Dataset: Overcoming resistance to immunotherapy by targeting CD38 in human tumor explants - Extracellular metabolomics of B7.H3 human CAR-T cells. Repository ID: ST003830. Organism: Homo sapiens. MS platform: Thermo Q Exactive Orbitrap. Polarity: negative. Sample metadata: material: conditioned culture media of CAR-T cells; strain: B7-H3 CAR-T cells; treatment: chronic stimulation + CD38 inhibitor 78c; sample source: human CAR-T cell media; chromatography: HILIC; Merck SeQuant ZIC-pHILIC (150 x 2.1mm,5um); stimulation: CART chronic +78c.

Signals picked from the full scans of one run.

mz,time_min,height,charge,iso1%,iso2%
116.928,0.63,2.4e6,-,-,-
194.905,0.81,5.3e6,-,-,-
94.980,0.87,1.6e7,-,-,-
94.980,1.22,1.6e7,-,-,-
166.054,1.22,1.7e6,-,-,-
135.945,1.24,2.8e6,-,-,-
273.126,1.62,1.2e7,2,26,-
339.199,1.68,3.0e6,1,24,6
283.263,1.70,4.6e7,1,19,2
325.184,1.70,2.3e7,1,18,4
255.232,1.72,7.6e7,1,17,1
311.168,1.72,4.9e7,1,19,5
94.980,1.72,1.9e7,-,-,-
135.945,1.72,2.1e6,-,-,-
298.942,1.74,4.1e7,1,4,5
297.152,1.74,3.5e7,1,18,4
265.147,1.74,3.4e6,1,15,5
281.248,1.76,1.6e6,1,21,-
94.980,1.81,1.9e7,-,-,-
239.059,1.81,2.8e6,-,-,-
199.170,1.85,1.9e6,1,13,-
215.038,1.87,2.2e6,1,11,-
94.980,1.91,1.9e7,-,-,-
367.064,1.91,3.1e6,1,20,-
185.154,1.91,1.7e6,-,-,-
171.139,1.95,1.1e7,-,-,-
157.123,1.97,2.8e7,1,10,-
165.040,1.97,1.1e7,1,4,8
201.022,1.99,7.0e6,1,6,-
192.048,2.01,7.6e8,1,11,4
333.091,2.01,6.8e8,1,18,4
289.101,2.01,1.7e8,1,17,4
667.190,2.01,5.8e7,1,42,12
117.034,2.01,1.1e7,1,9,-
230.996,2.01,6.9e6,1,9,23
74.007,2.01,6.0e6,1,4,-
171.059,2.01,5.6e6,1,10,-
248.989,2.01,5.6e6,1,7,7
193.048,2.01,4.5e6,-,-,-
433.016,2.01,4.1e6,1,20,-
498.288,2.01,2.9e6,1,29,-
74.135,2.01,1.8e6,-,-,-
417.073,2.03,6.3e6,1,23,-
689.174,2.03,5.4e6,1,35,13
158.061,2.03,4.2e6,-,-,-
114.038,2.03,2.0e6,-,-,-
143.107,2.04,2.0e7,1,9,-
355.073,2.04,4.9e6,1,20,-
641.211,2.06,3.9e6,1,32,-
307.111,2.08,2.9e7,1,15,4
229.134,2.08,2.6e6,1,14,-
94.980,2.10,2.0e7,-,-,-
448.306,2.10,2.3e6,1,28,-
135.945,2.10,2.2e6,-,-,-
129.092,2.14,2.3e7,1,7,-
425.138,2.14,2.4e6,1,20,-
187.007,2.16,4.7e7,1,8,4
372.156,2.18,1.8e6,1,22,-
153.022,2.20,2.5e7,1,4,4
129.055,2.20,2.5e7,-,-,-
350.117,2.20,1.5e7,1,17,4
115.076,2.20,1.3e7,1,7,-
526.164,2.20,1.0e7,1,31,4
165.067,2.20,5.1e6,1,9,3
107.036,2.20,3.6e6,-,-,-
272.140,2.20,3.0e6,1,16,-
289.118,2.20,2.9e6,1,14,-
106.041,2.20,2.5e6,-,-,-
255.113,2.20,2.3e6,1,16,-
262.578,2.20,2.2e6,2,27,-
132.056,2.20,1.8e6,-,-,-
452.095,2.22,3.4e6,1,19,-
182.045,2.29,2.5e6,-,-,-
151.051,2.31,3.0e6,1,8,-
135.056,2.35,3.1e7,1,8,-
129.055,2.35,2.3e7,1,7,1
237.051,2.37,4.1e6,1,11,-
203.001,2.43,8.6e6,1,7,5
135.945,2.47,1.7e6,-,-,-
94.980,2.49,1.7e7,-,-,-
172.991,2.49,6.6e6,1,6,4
91.022,2.55,5.8e6,-,-,-
171.012,2.57,1.7e6,1,7,-
91.022,2.61,6.9e6,1,3,4
135.945,2.68,2.2e6,-,-,-
94.980,2.72,1.9e7,-,-,-
192.066,2.72,1.5e7,1,11,-
371.059,2.72,1.1e7,1,21,4
115.040,2.86,2.2e6,1,7,-
128.035,2.90,1.7e6,1,5,-
188.986,2.92,8.0e6,1,6,4
101.061,2.96,2.4e6,1,6,-
100.040,2.96,1.8e6,1,5,-
126.002,2.97,3.4e6,1,5,4
169.991,2.99,1.7e6,1,8,4
178.051,3.01,2.3e7,1,11,1
121.040,3.03,4.4e6,1,6,-
94.980,3.05,1.9e7,-,-,-
121.029,3.11,1.8e7,1,8,-
353.048,3.19,1.2e8,1,22,4
176.020,3.19,2.9e6,2,20,-
259.045,3.21,2.7e6,-,-,-
375.030,3.25,2.2e6,1,22,5
111.008,3.28,4.2e6,1,5,-
94.980,3.38,1.9e7,-,-,-
267.090,3.42,1.9e6,1,12,5
183.066,3.54,3.6e6,1,9,-
137.035,3.69,1.9e6,1,7,-
229.035,3.71,2.3e6,1,9,-
168.066,3.75,7.9e6,1,9,-
135.945,3.77,2.1e6,-,-,-
94.980,3.79,2.0e7,-,-,-
227.997,3.79,1.6e6,1,8,5
129.019,3.81,6.9e6,1,6,-
111.020,3.95,3.8e6,1,5,-
153.067,4.02,1.0e7,-,-,-
289.101,4.02,2.8e6,1,16,-
204.066,4.02,1.6e6,-,-,-
76.970,4.02,1.6e6,-,-,-
255.062,4.08,4.6e6,1,11,-
94.980,4.10,2.1e7,-,-,-
121.040,4.10,2.6e6,-,-,-
511.131,4.10,2.0e6,1,25,5
123.056,4.16,1.4e7,1,7,-
135.056,4.16,2.6e6,1,8,-
306.985,4.24,1.8e6,-,-,-
394.964,4.26,1.9e7,1,16,8
87.008,4.26,9.5e6,-,-,-
103.040,4.26,1.8e6,1,6,-
178.051,4.27,5.6e6,-,-,-
135.945,4.35,1.8e6,-,-,-
87.009,4.39,1.2e7,-,-,-
107.036,4.39,2.9e6,-,-,-
229.130,4.41,2.8e6,-,-,-
703.213,4.45,2.3e6,1,45,14
228.126,4.49,3.2e7,-,-,-
87.009,4.49,1.1e7,1,4,-
218.103,4.49,1.1e7,-,-,-
117.034,4.49,2.0e6,-,-,-
373.084,4.49,2.0e6,-,-,-
230.137,4.49,1.8e6,-,-,-
273.124,4.49,1.7e6,-,-,-
73.029,4.52,1.8e6,-,-,-
94.980,4.54,2.2e7,-,-,-
243.080,4.56,1.8e6,-,-,-
326.124,4.58,1.9e6,1,18,-
73.029,4.62,2.0e6,-,-,-
112.051,4.64,1.7e7,1,5,-
196.072,4.66,3.0e6,-,-,-
110.975,4.66,1.8e6,-,-,-
94.980,4.72,2.0e7,-,-,-
287.040,4.72,4.8e6,-,-,-
129.019,4.72,3.6e6,1,6,-
175.024,4.74,6.4e6,1,7,-
639.151,4.74,4.1e6,-,-,-
111.020,4.76,1.7e6,-,-,-
130.087,4.79,2.0e6,-,-,-
194.045,4.81,2.0e6,1,12,-
164.071,4.89,1.0e8,1,10,-
307.112,4.89,8.5e7,1,16,4
229.134,4.89,1.2e7,-,-,-
174.098,4.89,8.5e6,-,-,-
147.045,4.89,3.2e6,1,10,-
243.062,4.89,3.0e6,1,12,-
111.020,4.89,3.0e6,1,6,10
351.102,4.89,2.9e6,-,-,-
190.018,4.89,2.8e6,-,-,-
135.945,4.89,1.8e6,-,-,-
181.050,5.02,2.8e6,1,9,-
94.980,5.04,2.0e7,-,-,-
166.017,5.04,9.6e6,-,-,-
91.040,5.06,5.3e6,-,-,-
89.024,5.12,8.8e6,-,-,-
71.014,5.14,5.2e6,-,-,-
202.108,5.14,1.8e6,1,11,-
117.036,5.16,6.1e6,-,-,-
292.140,5.16,5.4e6,1,15,2
128.035,5.16,1.8e6,-,-,-
91.040,5.20,1.1e8,1,0,-
71.014,5.24,9.4e6,1,4,-
116.040,5.24,1.7e6,-,-,-
91.040,5.26,1.2e8,1,0,1
132.996,5.26,4.7e6,1,3,4
92.043,5.26,4.1e6,-,-,-
191.073,5.27,2.4e6,1,6,-
151.006,5.27,1.7e6,-,-,-
89.024,5.29,4.7e7,1,4,1
135.031,5.29,1.2e7,1,6,-
259.045,5.29,1.8e6,1,13,-
117.036,5.31,8.6e6,-,-,-
116.040,5.31,2.3e6,1,3,-
91.040,5.33,7.5e7,-,-,-
359.061,5.35,1.9e6,-,-,-
200.056,5.35,1.8e6,-,-,-
147.030,5.37,9.7e6,-,-,-
90.028,5.39,4.0e6,-,-,-
237.124,5.39,2.6e6,-,-,-
132.996,5.41,2.0e6,-,-,-
129.019,5.41,1.8e6,-,-,-
189.057,5.43,2.0e7,1,6,2
188.061,5.43,4.7e6,-,-,-
89.024,5.45,1.7e8,1,0,-
147.030,5.45,1.0e7,1,6,-
166.054,5.45,2.1e6,1,9,-
245.047,5.47,1.1e7,1,9,1
117.036,5.49,4.5e6,1,3,-
244.050,5.49,2.6e6,1,8,35
130.087,5.50,2.8e8,1,7,-
137.104,5.54,6.2e6,-,-,-
305.051,5.58,5.5e6,1,13,-
130.091,5.58,2.5e6,-,-,-
187.048,5.60,2.4e6,-,-,-
131.090,5.62,1.8e7,-,-,-
221.012,5.62,5.4e6,-,-,-
172.957,5.62,2.6e6,-,-,-
89.024,5.64,2.9e8,1,0,1
94.980,5.70,1.9e7,-,-,-
115.020,5.72,3.0e6,-,-,-
90.027,5.73,9.9e6,-,-,-
187.046,5.73,2.6e6,-,-,-
89.024,5.87,2.8e8,-,-,-
115.020,5.87,3.3e6,1,4,-
128.035,5.91,6.7e6,-,-,-
187.050,5.91,1.9e6,-,-,-
89.024,5.95,2.7e8,-,-,-
288.985,5.95,2.4e6,-,-,-
130.092,5.95,1.6e6,-,-,-
137.104,5.96,4.6e6,-,-,-
270.975,5.98,4.5e6,-,-,-
115.020,5.98,3.3e6,-,-,-
187.048,5.98,2.4e6,-,-,-
130.091,6.00,1.7e6,-,-,-
263.094,6.02,1.7e6,1,12,-
187.041,6.04,2.9e8,1,7,1
186.045,6.04,7.3e7,-,-,-
221.012,6.04,6.0e6,1,6,4
137.104,6.04,5.1e6,-,-,-
115.020,6.04,3.6e6,-,-,-
89.028,6.06,2.4e6,-,-,-
89.024,6.10,2.6e8,-,-,-
148.043,6.14,6.4e6,-,-,-
129.038,6.14,4.0e6,-,-,-
289.037,6.18,2.1e6,1,10,-
320.062,6.21,3.3e6,1,13,-
302.051,6.21,1.9e6,-,-,-
89.024,6.23,1.7e8,-,-,-
142.998,6.23,1.9e6,-,-,-
203.082,6.27,1.9e7,1,12,1
148.043,6.35,1.4e7,1,6,5
150.017,6.35,1.6e6,-,-,-
254.015,6.37,7.5e6,1,7,2
146.966,6.50,3.5e6,-,-,-
89.024,6.54,2.5e7,-,-,-
242.078,6.56,2.3e6,1,9,-
213.012,6.66,3.9e6,1,6,-
129.032,6.70,2.8e6,1,13,-
128.035,6.72,1.4e9,1,6,1
257.077,6.72,1.8e7,1,12,-
279.059,6.72,1.7e7,1,9,1
320.062,6.72,5.3e6,1,13,-
302.051,6.72,3.1e6,1,16,-
142.998,6.72,2.5e6,-,-,-
278.124,6.72,2.0e6,1,12,-
116.071,6.72,1.9e6,-,-,-
430.084,6.72,1.9e6,1,22,-
173.009,6.73,1.0e8,1,6,1
111.008,6.73,9.2e6,1,6,-
239.059,6.73,9.0e6,1,8,5
129.019,6.73,5.1e6,-,-,-
227.960,6.73,2.2e6,-,-,-
147.029,6.75,1.3e7,1,5,-
150.017,6.75,6.2e6,1,8,-
144.030,6.75,3.0e6,-,-,-
87.008,6.75,3.0e6,-,-,-
365.036,6.75,1.8e6,-,-,-
136.040,6.77,3.7e6,1,10,-
119.035,6.79,1.8e6,-,-,-
94.980,6.83,1.1e7,-,-,-
189.040,6.83,1.1e7,1,7,1
130.087,6.83,8.0e6,-,-,-
124.991,6.85,9.6e6,1,2,5
243.062,6.85,3.6e6,-,-,-
172.025,6.85,3.0e6,1,6,-
89.024,6.91,2.0e7,-,-,-
126.905,6.95,4.0e6,-,-,-
94.980,7.02,1.7e7,-,-,-
75.009,7.04,2.3e6,-,-,-
116.071,7.10,9.1e7,1,0,-
117.075,7.10,5.1e6,1,3,-
122.085,7.10,3.4e6,-,-,-
151.026,7.14,3.1e7,1,6,-
215.067,7.16,6.8e6,1,8,-
94.980,7.20,1.8e7,-,-,-
191.019,7.20,8.9e6,1,6,1
129.019,7.20,5.8e6,1,5,-
372.970,7.20,2.5e6,1,15,6
276.108,7.20,2.1e6,1,12,-
294.993,7.20,2.0e6,1,6,4
166.054,7.20,1.7e6,-,-,-
115.003,7.22,1.7e6,1,4,-
86.025,7.22,1.6e6,1,4,-
233.030,7.28,7.2e6,1,9,2
166.054,7.31,1.6e6,-,-,-
114.056,7.39,5.4e7,1,6,-
120.070,7.41,2.4e6,-,-,-
305.051,7.47,5.7e6,1,12,3
255.062,7.47,2.4e6,1,12,-
261.061,7.55,1.7e7,1,11,1
286.053,7.55,3.7e6,2,25,-
171.030,7.55,2.9e6,1,7,-
151.061,7.55,2.5e6,1,6,-
365.035,7.55,1.9e6,1,14,-
94.981,7.57,1.5e7,-,-,-
202.048,7.57,2.7e6,1,9,-
180.066,7.58,6.4e7,1,10,-
573.115,7.58,8.2e6,1,26,12
190.093,7.58,4.4e6,-,-,-
383.122,7.58,3.1e6,1,21,-
342.119,7.58,2.4e6,1,17,-
217.035,7.58,2.2e6,1,8,-
354.031,7.58,2.0e6,1,12,6
443.012,7.58,1.9e6,1,22,7
265.073,7.60,1.9e6,1,9,-
208.993,7.64,1.8e6,-,-,-
105.019,7.66,7.3e6,1,3,-
214.035,7.66,2.5e6,1,9,-
286.970,7.66,2.1e6,-,-,-
172.957,7.68,2.4e6,-,-,-
194.905,7.78,1.7e6,-,-,-
293.068,7.87,4.3e6,1,11,-
469.100,7.87,2.8e6,1,18,5
361.007,7.89,4.1e6,1,12,7
130.014,7.93,1.5e7,1,5,1
135.030,7.93,3.3e6,-,-,-
190.035,7.95,2.2e7,-,-,-
370.099,7.95,9.0e6,1,14,3
378.084,7.95,4.3e6,1,16,3
113.024,7.95,3.5e6,1,8,7
71.014,7.97,1.9e6,-,-,-
94.980,7.99,1.9e7,-,-,-
471.078,7.99,2.0e6,1,17,-
554.158,7.99,2.0e6,-,-,-
367.105,8.01,1.4e8,1,13,3
366.109,8.01,3.4e7,-,-,-
283.029,8.01,8.4e6,1,4,4
555.154,8.01,4.1e6,1,18,6
179.056,8.01,3.5e6,1,8,-
379.068,8.01,3.1e6,-,-,-
101.024,8.01,2.9e6,1,5,-
282.033,8.01,2.2e6,-,-,-
493.099,8.01,2.1e6,1,18,-
143.035,8.01,1.6e6,-,-,-
323.078,8.03,2.9e7,1,12,3
89.024,8.03,1.6e7,-,-,-
161.045,8.03,2.9e6,1,7,-
173.093,8.03,1.9e6,-,-,-
127.003,8.05,3.5e7,1,5,1
170.993,8.05,2.9e7,1,6,-
322.082,8.05,7.4e6,-,-,-
361.058,8.11,1.8e6,1,14,-
309.021,8.13,3.1e6,1,9,-
351.073,8.14,3.3e7,1,12,3
89.024,8.14,1.3e7,-,-,-
164.038,8.14,2.8e6,-,-,-
290.087,8.16,1.2e7,1,12,2
350.077,8.16,8.2e6,-,-,-
164.038,8.20,3.6e6,-,-,-
94.980,8.28,1.9e7,-,-,-
167.021,8.30,4.2e6,1,5,-
128.035,8.30,3.0e6,-,-,-
201.051,8.30,3.0e6,1,8,37
353.089,8.32,1.6e7,1,12,2
352.093,8.32,4.3e6,-,-,-
334.046,8.36,1.0e7,-,-,-
336.046,8.36,4.3e6,1,28,-
355.105,8.36,4.1e6,1,14,3
157.036,8.36,1.7e6,-,-,-
181.071,8.38,2.9e7,1,6,1
337.058,8.38,2.6e7,1,11,3
336.061,8.38,6.4e6,-,-,-
339.073,8.38,4.7e6,1,10,-
324.098,8.38,2.5e6,-,-,-
165.040,8.40,7.6e7,1,6,1
309.063,8.40,3.4e7,1,10,2
325.094,8.40,9.2e6,1,11,-
308.066,8.40,8.2e6,-,-,-
80.917,8.40,2.4e6,-,-,-
96.969,8.41,5.4e6,-,-,-
98.967,8.41,2.1e6,-,-,-
278.056,8.43,2.4e7,-,-,-
78.919,8.43,2.1e6,-,-,-
197.807,8.43,2.1e6,-,-,-
195.810,8.43,1.6e6,-,-,-
135.030,8.45,2.1e8,1,4,1
163.024,8.45,1.1e8,1,6,1
279.052,8.45,1.0e8,1,8,2
307.047,8.45,9.8e7,1,10,2
306.051,8.45,2.4e7,-,-,-
103.003,8.45,2.2e7,1,4,1
327.056,8.45,2.4e6,1,16,-
